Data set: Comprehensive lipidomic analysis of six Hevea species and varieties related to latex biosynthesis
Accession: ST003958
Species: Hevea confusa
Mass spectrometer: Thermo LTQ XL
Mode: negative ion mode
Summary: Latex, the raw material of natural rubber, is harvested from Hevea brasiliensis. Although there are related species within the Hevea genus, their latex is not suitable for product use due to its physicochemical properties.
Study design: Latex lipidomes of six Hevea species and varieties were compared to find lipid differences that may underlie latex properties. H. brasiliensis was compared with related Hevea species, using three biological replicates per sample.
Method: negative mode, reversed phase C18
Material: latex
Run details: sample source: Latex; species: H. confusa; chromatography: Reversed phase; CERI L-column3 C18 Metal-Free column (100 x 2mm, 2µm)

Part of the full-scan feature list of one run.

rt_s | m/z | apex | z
20 | 1262.7 | 2.2e3 | -
23 | 880.4 | 1.7e3 | -
23 | 233.2 | 7.7e3 | -
29 | 1146.0 | 2.1e3 | -
42 | 387.0 | 2.1e3 | -
43 | 1262.7 | 2.3e3 | -
45 | 250.2 | 3.0e3 | -
48 | 544.1 | 2.7e3 | -
51 | 1146.0 | 2.5e3 | -
53 | 249.1 | 1.6e4 | -
60 | 233.2 | 6.1e3 | -
65 | 1129.3 | 7.5e3 | -
69 | 341.1 | 9.1e4 | 1
69 | 387.1 | 1.0e4 | -
69 | 471.1 | 5.1e3 | -
69 | 411.1 | 3.0e3 | -
72 | 377.1 | 2.6e4 | -
72 | 501.1 | 1.5e4 | 1
77 | 263.0 | 3.6e3 | -
87 | 233.2 | 7.7e3 | -
92 | 250.2 | 2.6e3 | -
105 | 1190.6 | 1.9e3 | -
110 | 1129.3 | 7.0e3 | -
115 | 387.0 | 2.7e3 | -
118 | 250.1 | 2.4e3 | -
123 | 217.2 | 1.2e3 | -
129 | 244.5 | 1.3e3 | -
132 | 250.1 | 2.3e3 | -
138 | 249.1 | 1.4e4 | 1
143 | 501.1 | 8.5e3 | 1
143 | 642.1 | 4.9e3 | -
143 | 425.1 | 3.9e3 | -
150 | 880.4 | 2.0e3 | -
154 | 1190.6 | 2.0e3 | -
155 | 229.8 | 1.4e3 | -
157 | 643.1 | 2.5e3 | -
160 | 249.1 | 1.4e4 | -
160 | 1122.3 | 3.5e3 | -
163 | 1129.3 | 7.9e3 | -
168 | 538.1 | 2.5e3 | -
